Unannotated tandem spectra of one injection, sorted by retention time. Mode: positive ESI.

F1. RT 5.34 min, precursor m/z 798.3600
| m/z | rel. int. |
|---|---|
| 70.067 | 32 |
| 72.083 | 14 |
| 84.046 | 30 |
| 84.082 | 39 |
| 86.098 | 76 |
| 102.057 | 13 |
| 110.073 | 56 |
| 120.082 | 95 |
| 121.086 | 12 |
| 129.104 | 100 |
| 130.067 | 21 |
| 130.107 | 13 |
| 132.082 | 19 |
| 136.077 | 69 |
| 159.094 | 76 |
| 159.115 | 16 |
| 169.136 | 19 |
| 170.064 | 16 |
| 183.152 | 19 |
| 185.170 | 12 |
| 197.129 | 16 |
| 201.126 | 24 |
| 211.145 | 19 |
| 217.137 | 16 |
| 223.110 | 16 |
| 231.123 | 26 |
| 258.114 | 14 |
| 443.281 | 14 |

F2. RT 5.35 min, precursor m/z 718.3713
| m/z | rel. int. |
|---|---|
| 70.067 | 19 |
| 72.082 | 13 |
| 84.046 | 24 |
| 84.082 | 40 |
| 86.099 | 47 |
| 101.073 | 15 |
| 102.056 | 20 |
| 110.073 | 54 |
| 120.082 | 68 |
| 123.045 | 9 |
| 129.069 | 9 |
| 129.104 | 100 |
| 130.066 | 33 |
| 132.082 | 13 |
| 136.077 | 55 |
| 143.120 | 11 |
| 159.096 | 60 |
| 173.131 | 11 |
| 183.152 | 25 |
| 185.096 | 11 |
| 199.109 | 10 |
| 201.124 | 11 |
| 213.088 | 12 |
| 223.108 | 9 |
| 226.120 | 11 |
| 245.138 | 10 |
| 258.168 | 10 |
| 326.169 | 9 |

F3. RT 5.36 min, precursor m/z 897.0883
| m/z | rel. int. |
|---|---|
| 70.068 | 21 |
| 72.083 | 18 |
| 74.060 | 11 |
| 84.046 | 24 |
| 84.083 | 33 |
| 86.098 | 65 |
| 101.074 | 13 |
| 102.057 | 16 |
| 110.074 | 35 |
| 120.082 | 60 |
| 129.103 | 100 |
| 130.067 | 21 |
| 136.078 | 54 |
| 143.118 | 24 |
| 159.094 | 53 |
| 171.115 | 12 |
| 183.152 | 19 |
| 197.131 | 10 |
| 200.141 | 12 |
| 201.128 | 12 |
| 203.123 | 11 |
| 211.145 | 10 |
| 217.139 | 18 |
| 223.109 | 11 |
| 228.136 | 16 |
| 231.126 | 12 |
| 267.124 | 11 |
| 443.267 | 11 |

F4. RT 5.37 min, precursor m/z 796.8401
| m/z | rel. int. |
|---|---|
| 70.067 | 22 |
| 84.046 | 24 |
| 84.083 | 31 |
| 86.098 | 45 |
| 101.072 | 12 |
| 102.057 | 17 |
| 110.072 | 50 |
| 120.082 | 80 |
| 121.085 | 11 |
| 129.069 | 8 |
| 129.103 | 100 |
| 130.066 | 18 |
| 136.077 | 44 |
| 137.081 | 8 |
| 141.103 | 8 |
| 143.121 | 10 |
| 159.093 | 49 |
| 169.099 | 9 |
| 169.138 | 8 |
| 171.115 | 8 |
| 183.152 | 14 |
| 186.130 | 9 |
| 200.144 | 9 |
| 211.146 | 11 |
| 213.090 | 8 |
| 217.139 | 8 |
| 223.111 | 9 |
| 231.127 | 12 |

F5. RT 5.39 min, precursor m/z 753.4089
| m/z | rel. int. |
|---|---|
| 70.067 | 29 |
| 72.083 | 21 |
| 84.046 | 28 |
| 84.082 | 35 |
| 86.098 | 60 |
| 101.073 | 28 |
| 102.056 | 23 |
| 104.055 | 11 |
| 110.073 | 49 |
| 120.082 | 71 |
| 129.066 | 11 |
| 129.104 | 100 |
| 130.066 | 19 |
| 136.076 | 71 |
| 143.119 | 10 |
| 159.094 | 78 |
| 169.134 | 16 |
| 183.153 | 27 |
| 185.095 | 12 |
| 187.145 | 11 |
| 195.107 | 11 |
| 201.124 | 26 |
| 211.148 | 16 |
| 213.089 | 14 |
| 215.143 | 11 |
| 217.138 | 14 |
| 226.120 | 10 |
| 228.138 | 17 |

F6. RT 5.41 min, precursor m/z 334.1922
| m/z | rel. int. |
|---|---|
| 101.060 | 6 |
| 105.035 | 36 |
| 111.046 | 5 |
| 113.061 | 5 |
| 123.080 | 5 |
| 149.061 | 100 |
| 150.065 | 7 |
| 151.069 | 5 |
| 169.088 | 6 |
| 277.185 | 6 |

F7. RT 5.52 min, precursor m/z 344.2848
| m/z | rel. int. |
|---|---|
| 85.030 | 100 |
| 86.035 | 5 |
| 105.035 | 6 |
| 109.065 | 7 |
| 109.103 | 12 |
| 123.119 | 5 |
| 144.103 | 15 |
| 149.095 | 5 |
| 159.117 | 5 |
| 163.075 | 13 |
| 169.086 | 5 |
| 183.173 | 7 |
| 201.193 | 5 |
| 285.209 | 13 |
| 344.282 | 34 |

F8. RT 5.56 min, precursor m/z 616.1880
| m/z | rel. int. |
|---|---|
| 123.044 | 2 |
| 123.082 | 2 |
| 163.073 | 2 |
| 165.054 | 1 |
| 169.087 | 1 |
| 179.072 | 1 |
| 181.088 | 2 |
| 195.092 | 5 |
| 209.080 | 1 |
| 237.118 | 1 |
| 239.091 | 1 |
| 251.129 | 2 |
| 255.126 | 3 |
| 269.153 | 1 |
| 295.163 | 1 |
| 313.168 | 1 |
| 337.106 | 1 |
| 338.112 | 1 |
| 341.164 | 1 |
| 393.978 | 1 |
| 498.152 | 1 |
| 540.012 | 2 |
| 555.183 | 2 |
| 557.172 | 24 |
| 558.176 | 12 |
| 559.175 | 3 |
| 614.189 | 8 |
| 616.189 | 100 |

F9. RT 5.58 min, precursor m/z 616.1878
| m/z | rel. int. |
|---|---|
| 123.042 | 1 |
| 498.153 | 1 |
| 555.178 | 2 |
| 557.174 | 37 |
| 558.174 | 12 |
| 559.176 | 3 |
| 614.191 | 8 |
| 616.188 | 100 |

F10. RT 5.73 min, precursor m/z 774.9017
| m/z | rel. int. |
|---|---|
| 70.067 | 30 |
| 72.082 | 16 |
| 84.046 | 23 |
| 84.083 | 29 |
| 86.098 | 70 |
| 102.056 | 18 |
| 110.072 | 29 |
| 120.082 | 55 |
| 129.104 | 100 |
| 130.066 | 22 |
| 132.083 | 15 |
| 136.078 | 65 |
| 141.105 | 11 |
| 143.120 | 15 |
| 159.093 | 66 |
| 169.135 | 10 |
| 171.114 | 10 |
| 173.130 | 13 |
| 183.151 | 19 |
| 185.092 | 11 |
| 187.074 | 10 |
| 195.089 | 20 |
| 200.142 | 14 |
| 201.126 | 16 |
| 211.143 | 11 |
| 231.125 | 10 |
| 233.131 | 10 |
| 235.115 | 13 |

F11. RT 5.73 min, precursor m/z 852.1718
| m/z | rel. int. |
|---|---|
| 70.067 | 18 |
| 72.082 | 19 |
| 84.046 | 18 |
| 84.083 | 22 |
| 86.098 | 77 |
| 110.072 | 25 |
| 120.082 | 67 |
| 129.104 | 100 |
| 130.067 | 16 |
| 132.082 | 12 |
| 136.077 | 89 |
| 141.102 | 10 |
| 159.094 | 57 |
| 169.100 | 14 |
| 173.130 | 19 |
| 183.151 | 9 |
| 185.095 | 10 |
| 185.130 | 9 |
| 185.167 | 11 |
| 200.142 | 10 |
| 201.125 | 20 |
| 207.117 | 14 |
| 211.147 | 10 |
| 213.089 | 11 |
| 226.121 | 12 |
| 227.108 | 9 |
| 235.110 | 12 |
| 298.145 | 10 |

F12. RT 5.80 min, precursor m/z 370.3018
| m/z | rel. int. |
|---|---|
| 85.030 | 100 |
| 86.034 | 9 |
| 107.086 | 4 |
| 109.103 | 4 |
| 111.080 | 5 |
| 121.102 | 6 |
| 123.083 | 4 |
| 135.118 | 4 |
| 144.103 | 23 |
| 145.106 | 5 |
| 191.180 | 13 |
| 195.090 | 4 |
| 209.191 | 6 |
| 268.267 | 6 |
| 311.226 | 15 |
| 370.301 | 58 |

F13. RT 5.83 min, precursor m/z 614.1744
| m/z | rel. int. |
|---|---|
| 80.951 | 6 |
| 123.042 | 21 |
| 124.086 | 7 |
| 137.059 | 6 |
| 173.081 | 6 |
| 179.072 | 6 |
| 181.084 | 9 |
| 195.093 | 12 |
| 197.077 | 7 |
| 223.094 | 6 |
| 235.136 | 7 |
| 237.115 | 7 |
| 239.090 | 6 |
| 251.091 | 6 |
| 253.108 | 12 |
| 269.136 | 7 |
| 311.150 | 6 |
| 353.159 | 6 |
| 513.153 | 8 |
| 528.169 | 10 |
| 554.150 | 7 |
| 555.174 | 8 |
| 557.172 | 23 |
| 558.177 | 7 |
| 572.160 | 100 |
| 573.164 | 30 |
| 612.173 | 6 |
| 614.175 | 83 |

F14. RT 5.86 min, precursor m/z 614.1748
| m/z | rel. int. |
|---|---|
| 123.043 | 18 |
| 123.083 | 6 |
| 137.058 | 10 |
| 139.077 | 7 |
| 181.086 | 9 |
| 193.086 | 7 |
| 195.093 | 19 |
| 196.072 | 7 |
| 197.078 | 11 |
| 209.082 | 10 |
| 251.131 | 8 |
| 253.109 | 7 |
| 311.153 | 8 |
| 337.107 | 9 |
| 353.158 | 7 |
| 526.163 | 7 |
| 527.160 | 8 |
| 528.169 | 8 |
| 554.157 | 9 |
| 555.156 | 8 |
| 557.171 | 26 |
| 558.175 | 8 |
| 570.162 | 10 |
| 572.163 | 100 |
| 573.163 | 34 |
| 574.167 | 12 |
| 586.174 | 16 |
| 614.176 | 65 |

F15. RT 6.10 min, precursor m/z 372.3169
| m/z | rel. int. |
|---|---|
| 85.030 | 100 |
| 86.033 | 5 |
| 97.070 | 7 |
| 121.105 | 5 |
| 123.082 | 5 |
| 123.117 | 4 |
| 144.103 | 14 |
| 149.060 | 9 |
| 152.154 | 4 |
| 211.207 | 6 |
| 313.238 | 16 |
| 372.318 | 52 |

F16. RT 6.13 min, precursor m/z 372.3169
| m/z | rel. int. |
|---|---|
| 85.030 | 100 |
| 86.036 | 4 |
| 144.104 | 19 |
| 211.207 | 6 |
| 313.244 | 12 |
| 314.245 | 3 |
| 372.317 | 41 |

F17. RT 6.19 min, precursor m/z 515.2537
| m/z | rel. int. |
|---|---|
| 97.065 | 13 |
| 99.045 | 9 |
| 123.045 | 8 |
| 123.081 | 11 |
| 125.001 | 5 |
| 137.060 | 6 |
| 181.087 | 8 |
| 183.064 | 5 |
| 184.075 | 100 |
| 193.086 | 7 |
| 195.091 | 18 |
| 197.083 | 5 |
| 237.113 | 10 |
| 247.084 | 5 |
| 267.123 | 7 |
| 269.137 | 6 |
| 277.146 | 7 |
| 327.181 | 7 |

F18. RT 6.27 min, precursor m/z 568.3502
| m/z | rel. int. |
|---|---|
| 101.061 | 5 |
| 107.086 | 5 |
| 115.074 | 4 |
| 121.063 | 4 |
| 123.043 | 6 |
| 125.002 | 4 |
| 137.057 | 7 |
| 165.057 | 4 |
| 177.086 | 3 |
| 181.087 | 11 |
| 184.075 | 100 |
| 185.076 | 9 |
| 193.086 | 5 |
| 195.097 | 14 |
| 209.082 | 5 |
| 211.094 | 4 |
| 237.111 | 5 |
| 251.130 | 5 |
| 253.146 | 4 |
| 265.111 | 4 |
| 295.155 | 5 |
| 311.147 | 4 |
| 337.104 | 4 |
| 507.264 | 4 |

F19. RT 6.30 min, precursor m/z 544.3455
| m/z | rel. int. |
|---|---|
| 86.099 | 4 |
| 104.108 | 22 |
| 125.001 | 5 |
| 146.983 | 3 |
| 184.075 | 100 |
| 185.079 | 6 |
| 483.256 | 11 |
| 484.259 | 3 |
| 526.340 | 4 |
| 544.349 | 18 |

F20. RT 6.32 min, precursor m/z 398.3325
| m/z | rel. int. |
|---|---|
| 83.090 | 3 |
| 85.030 | 100 |
| 86.034 | 8 |
| 97.065 | 4 |
| 97.103 | 5 |
| 109.104 | 4 |
| 111.082 | 3 |
| 121.103 | 4 |
| 123.080 | 4 |
| 135.118 | 4 |
| 139.114 | 4 |
| 144.103 | 15 |
| 149.135 | 5 |
| 219.212 | 4 |
| 237.225 | 6 |
| 339.258 | 18 |
| 398.332 | 70 |

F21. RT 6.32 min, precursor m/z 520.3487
| m/z | rel. int. |
|---|---|
| 86.098 | 4 |
| 104.108 | 19 |
| 125.001 | 6 |
| 184.075 | 100 |
| 185.077 | 6 |
| 337.280 | 4 |
| 502.336 | 3 |
| 520.350 | 17 |

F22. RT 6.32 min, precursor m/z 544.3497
| m/z | rel. int. |
|---|---|
| 86.097 | 4 |
| 104.108 | 19 |
| 125.001 | 6 |
| 184.075 | 100 |
| 185.079 | 5 |
| 526.339 | 5 |
| 544.350 | 13 |

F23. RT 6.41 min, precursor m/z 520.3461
| m/z | rel. int. |
|---|---|
| 97.065 | 10 |
| 99.045 | 6 |
| 101.058 | 7 |
| 104.108 | 21 |
| 109.101 | 6 |
| 113.062 | 9 |
| 115.077 | 10 |
| 123.042 | 12 |
| 137.059 | 14 |
| 146.983 | 19 |
| 153.054 | 6 |
| 167.106 | 7 |
| 181.083 | 7 |
| 184.076 | 100 |
| 195.097 | 8 |
| 269.106 | 7 |
| 313.277 | 25 |
| 314.281 | 7 |
| 337.276 | 6 |
| 459.251 | 33 |
| 518.326 | 7 |
| 520.343 | 14 |

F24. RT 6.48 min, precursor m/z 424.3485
| m/z | rel. int. |
|---|---|
| 83.087 | 4 |
| 85.030 | 80 |
| 95.088 | 4 |
| 97.103 | 4 |
| 109.102 | 6 |
| 119.085 | 3 |
| 123.080 | 3 |
| 123.119 | 3 |
| 135.119 | 3 |
| 137.134 | 3 |
| 144.103 | 18 |
| 157.050 | 3 |
| 245.227 | 3 |
| 263.238 | 2 |
| 424.349 | 100 |

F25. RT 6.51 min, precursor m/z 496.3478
| m/z | rel. int. |
|---|---|
| 86.098 | 6 |
| 104.108 | 22 |
| 125.001 | 7 |
| 184.075 | 100 |
| 185.079 | 6 |
| 313.279 | 5 |
| 478.337 | 4 |
| 496.348 | 15 |

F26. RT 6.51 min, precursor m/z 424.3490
| m/z | rel. int. |
|---|---|
| 81.071 | 4 |
| 83.088 | 3 |
| 85.030 | 88 |
| 86.033 | 3 |
| 95.087 | 4 |
| 109.101 | 4 |
| 137.096 | 3 |
| 144.103 | 22 |
| 145.107 | 3 |
| 245.231 | 3 |
| 424.349 | 100 |

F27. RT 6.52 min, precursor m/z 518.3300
| m/z | rel. int. |
|---|---|
| 97.066 | 4 |
| 104.109 | 27 |
| 123.042 | 5 |
| 146.984 | 21 |
| 184.077 | 11 |
| 195.095 | 4 |
| 313.278 | 16 |
| 459.255 | 100 |
| 460.261 | 20 |
| 461.257 | 3 |
| 518.331 | 13 |

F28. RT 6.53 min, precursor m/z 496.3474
| m/z | rel. int. |
|---|---|
| 86.098 | 5 |
| 104.108 | 23 |
| 125.001 | 7 |
| 184.075 | 100 |
| 185.079 | 5 |
| 313.277 | 5 |
| 496.347 | 16 |

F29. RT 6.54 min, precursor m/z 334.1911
| m/z | rel. int. |
|---|---|
| 101.061 | 7 |
| 105.034 | 22 |
| 123.081 | 9 |
| 149.061 | 100 |
| 150.064 | 20 |
| 223.097 | 6 |

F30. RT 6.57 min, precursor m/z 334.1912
| m/z | rel. int. |
|---|---|
| 81.072 | 4 |
| 97.068 | 6 |
| 105.034 | 28 |
| 109.103 | 5 |
| 119.087 | 5 |
| 123.081 | 13 |
| 149.061 | 100 |
| 150.064 | 11 |
| 169.089 | 7 |

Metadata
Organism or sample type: Rattus sp.
Instrument: maXis
Preparation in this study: C18 reversed-phase UHPLC with Bruker maXis Impact, positive polarity LC-MS/MS.
This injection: material: pelvic floor muscle
Dataset: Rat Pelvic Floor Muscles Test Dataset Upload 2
